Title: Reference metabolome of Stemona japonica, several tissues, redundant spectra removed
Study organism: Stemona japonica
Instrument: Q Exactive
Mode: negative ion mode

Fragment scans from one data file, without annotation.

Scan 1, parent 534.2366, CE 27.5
strong [over 30%]: m/z 279.2328 476.2780
medium [5 to 30%]: m/z 78.9590 534.2371

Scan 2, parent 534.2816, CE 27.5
strong [over 30%]: m/z 255.2328 452.2775
medium [5 to 30%]: m/z 78.9589 140.0119 196.0380

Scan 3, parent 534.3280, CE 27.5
strong [over 30%]: m/z 255.2328
medium [5 to 30%]: m/z 61.9883 78.9592 152.9958 196.8948 197.8948 253.0927 279.2325 281.2379
weak [up to 5%]: m/z 63.9923

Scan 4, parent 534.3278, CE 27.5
strong [over 30%]: m/z 255.2328
medium [5 to 30%]: m/z 61.9882 78.9589 152.9958 196.8947 197.8945 253.0930

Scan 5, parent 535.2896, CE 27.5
strong [over 30%]: m/z 82.9541

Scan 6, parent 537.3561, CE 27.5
strong [over 30%]: m/z 455.3528 537.3562
medium [5 to 30%]: m/z 456.3555

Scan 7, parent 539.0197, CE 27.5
strong [over 30%]: m/z 254.9672 322.9934 325.0091 378.9833 539.0199
medium [5 to 30%]: m/z 153.0045 272.9780 294.9988 306.9991 334.9936

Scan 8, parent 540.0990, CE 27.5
strong [over 30%]: m/z 61.9882 314.0429 477.1033
medium [5 to 30%]: m/z 59.0137 243.0296 257.0455 270.0167 271.0245 285.0396 315.0500

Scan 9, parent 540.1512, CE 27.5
strong [over 30%]: m/z 61.9883

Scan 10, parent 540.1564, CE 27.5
strong [over 30%]: m/z 61.9883

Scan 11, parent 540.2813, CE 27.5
strong [over 30%]: m/z 61.9883 335.2226 540.2888
medium [5 to 30%]: m/z 59.0136 82.9542 191.0568 480.2677 497.2746
weak [up to 5%]: m/z 315.2066 498.2804

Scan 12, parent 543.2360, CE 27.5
strong [over 30%]: m/z 61.9880 69.0470 69.0512 137.0242
medium [5 to 30%]: m/z 129.0178 164.1556 191.9436

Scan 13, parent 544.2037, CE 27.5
strong [over 30%]: m/z 61.9883

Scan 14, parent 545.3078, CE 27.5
strong [over 30%]: m/z 61.9883
medium [5 to 30%]: m/z 78.9590 152.9960

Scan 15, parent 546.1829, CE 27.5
strong [over 30%]: m/z 61.9883

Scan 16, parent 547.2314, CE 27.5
strong [over 30%]: m/z 349.2017
medium [5 to 30%]: m/z 197.0219 547.2283
weak [up to 5%]: m/z 59.0146 193.0503

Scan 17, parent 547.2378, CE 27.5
strong [over 30%]: m/z 59.0138 141.0170
medium [5 to 30%]: m/z 223.0607
weak [up to 5%]: m/z 181.0509 427.1809 487.2014

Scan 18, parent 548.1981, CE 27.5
strong [over 30%]: m/z 61.9883

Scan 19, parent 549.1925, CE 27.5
strong [over 30%]: m/z 78.9590 193.9077 196.8948 549.1926
medium [5 to 30%]: m/z 99.9258 116.9286 178.8844 179.8922 180.9000 194.9156

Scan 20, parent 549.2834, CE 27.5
strong [over 30%]: m/z 106.9323 277.2179 369.9280 549.2767

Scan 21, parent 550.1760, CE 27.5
strong [over 30%]: m/z 257.0640 300.0824 463.1432
medium [5 to 30%]: m/z 59.0138 285.0590 286.0662

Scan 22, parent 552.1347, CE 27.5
strong [over 30%]: m/z 78.9590 179.8920 196.8948 516.1582
medium [5 to 30%]: m/z 96.9601 181.9076 205.9078 235.9181 279.2333 498.1482

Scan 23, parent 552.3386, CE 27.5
strong [over 30%]: m/z 61.9883

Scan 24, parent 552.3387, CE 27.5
strong [over 30%]: m/z 61.9883

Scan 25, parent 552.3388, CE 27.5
strong [over 30%]: m/z 61.9883

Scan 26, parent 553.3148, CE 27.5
strong [over 30%]: m/z 61.9883 165.0555 239.1078 252.1148 255.1017 267.1038 268.1111 285.1127 308.1048 323.1300

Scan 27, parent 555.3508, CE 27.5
strong [over 30%]: m/z 59.0137 103.0149

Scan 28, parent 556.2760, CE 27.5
strong [over 30%]: m/z 351.2176
medium [5 to 30%]: m/z 556.2756
weak [up to 5%]: m/z 513.2692

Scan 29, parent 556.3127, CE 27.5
strong [over 30%]: m/z 277.2173
medium [5 to 30%]: m/z 253.0931
weak [up to 5%]: m/z 59.0139

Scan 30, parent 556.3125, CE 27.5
strong [over 30%]: m/z 277.2171
medium [5 to 30%]: m/z 253.0928 279.2320

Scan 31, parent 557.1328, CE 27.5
strong [over 30%]: m/z 116.9286
medium [5 to 30%]: m/z 96.9601 99.9258 100.9335 115.9208 513.1425 557.1323
weak [up to 5%]: m/z 61.9883

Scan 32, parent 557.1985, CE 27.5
strong [over 30%]: m/z 61.9883

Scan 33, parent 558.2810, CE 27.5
strong [over 30%]: m/z 279.2327 476.2780
medium [5 to 30%]: m/z 78.9590
weak [up to 5%]: m/z 280.2356

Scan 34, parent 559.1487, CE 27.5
strong [over 30%]: m/z 116.9286
medium [5 to 30%]: m/z 59.0138 99.9258 100.9336 115.9208 515.1589 559.1456
weak [up to 5%]: m/z 96.9601 139.0401

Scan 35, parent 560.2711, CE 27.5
strong [over 30%]: m/z 61.9883

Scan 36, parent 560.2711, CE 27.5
strong [over 30%]: m/z 61.9883

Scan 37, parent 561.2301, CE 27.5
strong [over 30%]: m/z 61.9883
medium [5 to 30%]: m/z 96.9601

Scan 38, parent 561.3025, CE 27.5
strong [over 30%]: m/z 61.9883

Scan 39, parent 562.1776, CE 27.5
strong [over 30%]: m/z 61.9883

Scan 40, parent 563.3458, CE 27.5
strong [over 30%]: m/z 78.9590 152.9959 245.0426 267.2333 281.2485 481.2583 506.3243
medium [5 to 30%]: m/z 61.9882 171.0063 253.2174

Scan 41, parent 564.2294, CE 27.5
strong [over 30%]: m/z 61.9883

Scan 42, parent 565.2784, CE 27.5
strong [over 30%]: m/z 59.0137 61.9883 293.2128
medium [5 to 30%]: m/z 209.1193 253.0923 565.2802

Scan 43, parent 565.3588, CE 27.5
strong [over 30%]: m/z 75.0087
medium [5 to 30%]: m/z 279.2327 504.3096
weak [up to 5%]: m/z 69.0841

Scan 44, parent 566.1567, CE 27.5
strong [over 30%]: m/z 61.9883

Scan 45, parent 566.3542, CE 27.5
strong [over 30%]: m/z 61.9883

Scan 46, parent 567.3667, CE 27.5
strong [over 30%]: m/z 96.9601
medium [5 to 30%]: m/z 78.9591 193.9080 279.2321 281.2491 531.1777
weak [up to 5%]: m/z 92.9281

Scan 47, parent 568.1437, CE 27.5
strong [over 30%]: m/z 61.9883

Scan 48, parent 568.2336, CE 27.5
strong [over 30%]: m/z 61.9881 165.0552 285.1122 525.2279
medium [5 to 30%]: m/z 70.0748 78.9590 137.0603 239.1075 240.0798 255.1011

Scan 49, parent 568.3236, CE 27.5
strong [over 30%]: m/z 85.0043
medium [5 to 30%]: m/z 84.9511

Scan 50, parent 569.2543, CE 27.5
strong [over 30%]: m/z 569.2565
medium [5 to 30%]: m/z 225.0925 253.0872 371.1285 374.1159 386.1517 389.1393 522.2068 537.2283
weak [up to 5%]: m/z 152.9963

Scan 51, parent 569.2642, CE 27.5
strong [over 30%]: m/z 116.9286
medium [5 to 30%]: m/z 99.9258

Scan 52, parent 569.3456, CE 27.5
strong [over 30%]: m/z 88.9087 103.9070 234.8243 256.9288 276.9110 289.9113 569.3423

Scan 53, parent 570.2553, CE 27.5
strong [over 30%]: m/z 61.9883

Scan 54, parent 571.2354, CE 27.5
strong [over 30%]: m/z 61.9883
weak [up to 5%]: m/z 509.2390

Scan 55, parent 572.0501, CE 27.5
strong [over 30%]: m/z 116.9286
medium [5 to 30%]: m/z 59.0138 99.9258 100.9336 115.9208 209.1183 244.9761 572.0500

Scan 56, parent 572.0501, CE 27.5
strong [over 30%]: m/z 116.9286
medium [5 to 30%]: m/z 59.0138 99.9258 100.9336 115.9208 209.1183 244.9761 572.0500

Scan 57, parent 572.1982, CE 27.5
strong [over 30%]: m/z 61.9883

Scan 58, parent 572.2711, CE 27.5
strong [over 30%]: m/z 61.9883

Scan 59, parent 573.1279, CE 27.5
strong [over 30%]: m/z 116.9286
medium [5 to 30%]: m/z 99.9259 100.9336 115.9208 529.1382 573.1275

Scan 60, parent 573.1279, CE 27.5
strong [over 30%]: m/z 116.9286
medium [5 to 30%]: m/z 99.9259 100.9336 115.9208 529.1382 573.1275

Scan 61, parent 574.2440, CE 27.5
strong [over 30%]: m/z 96.9601
medium [5 to 30%]: m/z 78.9590 279.2329 476.2781
weak [up to 5%]: m/z 61.9882

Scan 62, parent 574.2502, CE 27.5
strong [over 30%]: m/z 61.9883

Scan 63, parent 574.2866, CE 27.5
strong [over 30%]: m/z 61.9883

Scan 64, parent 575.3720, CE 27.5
strong [over 30%]: m/z 177.1022 207.1981 239.7392 239.7651 272.1069 367.9407 390.9659

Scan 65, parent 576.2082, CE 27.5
strong [over 30%]: m/z 61.9883

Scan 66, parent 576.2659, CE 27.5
strong [over 30%]: m/z 61.9883

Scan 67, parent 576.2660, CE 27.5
strong [over 30%]: m/z 61.9883
weak [up to 5%]: m/z 125.0244

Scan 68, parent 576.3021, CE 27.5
strong [over 30%]: m/z 61.9883

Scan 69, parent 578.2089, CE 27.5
strong [over 30%]: m/z 61.9883

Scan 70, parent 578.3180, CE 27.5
strong [over 30%]: m/z 61.9883

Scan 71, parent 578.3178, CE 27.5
strong [over 30%]: m/z 61.9883

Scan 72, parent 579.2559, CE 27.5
strong [over 30%]: m/z 191.0561
medium [5 to 30%]: m/z 85.0294 353.0878

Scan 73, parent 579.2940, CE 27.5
strong [over 30%]: m/z 69.0649
medium [5 to 30%]: m/z 98.9355 192.2414 485.5309 528.3348

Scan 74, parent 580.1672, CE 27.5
strong [over 30%]: m/z 61.9883

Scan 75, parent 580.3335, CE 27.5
strong [over 30%]: m/z 61.9883

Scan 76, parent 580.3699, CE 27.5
strong [over 30%]: m/z 61.9883

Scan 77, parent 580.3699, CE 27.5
strong [over 30%]: m/z 61.9883

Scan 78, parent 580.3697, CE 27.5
strong [over 30%]: m/z 61.9883

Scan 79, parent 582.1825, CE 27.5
strong [over 30%]: m/z 61.9882

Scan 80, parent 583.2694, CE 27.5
strong [over 30%]: m/z 583.2717
medium [5 to 30%]: m/z 78.9591 136.0530 137.0608 165.0557 239.1075 252.1153 267.1028 268.1102 315.1239

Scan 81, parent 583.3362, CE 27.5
strong [over 30%]: m/z 61.9883

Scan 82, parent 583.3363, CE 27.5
strong [over 30%]: m/z 61.9883

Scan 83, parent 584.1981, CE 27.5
strong [over 30%]: m/z 61.9883

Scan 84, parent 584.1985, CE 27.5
strong [over 30%]: m/z 61.9883
weak [up to 5%]: m/z 150.0325

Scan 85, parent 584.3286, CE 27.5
strong [over 30%]: m/z 61.9883

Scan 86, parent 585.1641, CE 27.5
strong [over 30%]: m/z 116.9286
medium [5 to 30%]: m/z 99.9258 100.9336 115.9208 139.0401 541.1749 585.1643
weak [up to 5%]: m/z 59.0138

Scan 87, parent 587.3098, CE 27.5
strong [over 30%]: m/z 96.9601
medium [5 to 30%]: m/z 78.9590 96.9693

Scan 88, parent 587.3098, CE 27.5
strong [over 30%]: m/z 96.9601
medium [5 to 30%]: m/z 78.9590 96.9692

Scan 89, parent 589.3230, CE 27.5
strong [over 30%]: m/z 75.0087

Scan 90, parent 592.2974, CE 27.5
strong [over 30%]: m/z 61.9883
weak [up to 5%]: m/z 59.0138

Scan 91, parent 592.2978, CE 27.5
strong [over 30%]: m/z 61.9883

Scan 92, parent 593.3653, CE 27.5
strong [over 30%]: m/z 59.0138 103.0149

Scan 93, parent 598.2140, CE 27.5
strong [over 30%]: m/z 61.9883

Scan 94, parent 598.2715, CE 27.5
strong [over 30%]: m/z 61.9883

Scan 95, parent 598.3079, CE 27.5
strong [over 30%]: m/z 61.9883
medium [5 to 30%]: m/z 139.0402

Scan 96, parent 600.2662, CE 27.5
strong [over 30%]: m/z 294.1710
medium [5 to 30%]: m/z 167.0347 232.1704 250.1812

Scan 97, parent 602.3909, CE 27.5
strong [over 30%]: m/z 61.9883

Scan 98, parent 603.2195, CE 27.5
strong [over 30%]: m/z 61.9883
weak [up to 5%]: m/z 59.0138

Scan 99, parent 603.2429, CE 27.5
strong [over 30%]: m/z 603.2432
weak [up to 5%]: m/z 59.0137 71.0140 89.0245 113.0246 165.0563 179.0562 191.0560 195.0651 567.2682

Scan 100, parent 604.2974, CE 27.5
strong [over 30%]: m/z 61.9883
